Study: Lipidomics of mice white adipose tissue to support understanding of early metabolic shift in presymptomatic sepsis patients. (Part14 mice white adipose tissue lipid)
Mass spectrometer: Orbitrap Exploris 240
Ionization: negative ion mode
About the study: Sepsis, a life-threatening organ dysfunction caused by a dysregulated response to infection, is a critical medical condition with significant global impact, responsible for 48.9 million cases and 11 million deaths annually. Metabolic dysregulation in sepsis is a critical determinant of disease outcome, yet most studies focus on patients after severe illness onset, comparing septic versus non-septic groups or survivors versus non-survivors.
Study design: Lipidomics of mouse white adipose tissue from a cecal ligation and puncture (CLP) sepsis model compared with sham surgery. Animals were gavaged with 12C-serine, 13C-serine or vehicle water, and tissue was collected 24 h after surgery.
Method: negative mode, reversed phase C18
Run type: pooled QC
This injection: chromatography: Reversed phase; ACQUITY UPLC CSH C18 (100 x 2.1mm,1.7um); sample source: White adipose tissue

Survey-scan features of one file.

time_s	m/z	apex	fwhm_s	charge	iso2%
477	1103.050	4.0e5	5	-	-
478	1043.178	1.3e6	8	1	88
478	1100.132	4.4e5	6	-	-
479	866.161	6.0e5	12	-	-
479	880.124	4.1e5	5	-	-
479	1031.093	3.6e6	12	-	-
479	952.107	3.3e6	8	-	-
479	952.133	3.0e6	7	-	-
479	997.123	8.2e5	8	1	-
479	1066.070	7.5e5	5	1	-
479	672.119	6.0e5	7	-	-
479	836.581	4.7e5	8	-	-
479	1034.153	4.6e5	4	-	-
479	1102.051	4.3e5	5	-	-
480	315.057	8.1e5	8	-	-
481	952.361	3.2e6	8	1	51
481	952.335	2.1e6	6	1	59
481	729.178	1.6e6	14	-	-
481	987.210	1.1e6	5	1	35
481	953.395	1.1e6	7	-	-
481	1071.181	8.3e5	3	1	-
481	995.123	8.2e5	9	-	-
481	1090.105	7.4e5	10	1	103
481	1070.064	7.0e5	7	1	-
481	201.071	6.6e5	13	-	-
481	931.224	6.1e5	4	1	-
481	1103.134	5.7e5	8	-	-
481	227.494	5.5e5	12	-	-
481	1055.041	4.8e5	6	-	-
481	971.166	4.6e5	5	-	-
481	1145.097	4.0e5	8	-	-
481	741.160	3.4e6	7	1	-
481	299.043	2.6e6	8	1	-
481	957.122	1.5e6	8	1	-
481	1005.151	1.2e6	8	1	-
481	952.071	1.2e6	7	3	-
481	864.163	1.1e6	17	-	-
481	237.813	9.3e5	7	-	-
481	238.063	8.1e5	10	-	-
481	238.312	8.0e5	9	-	-
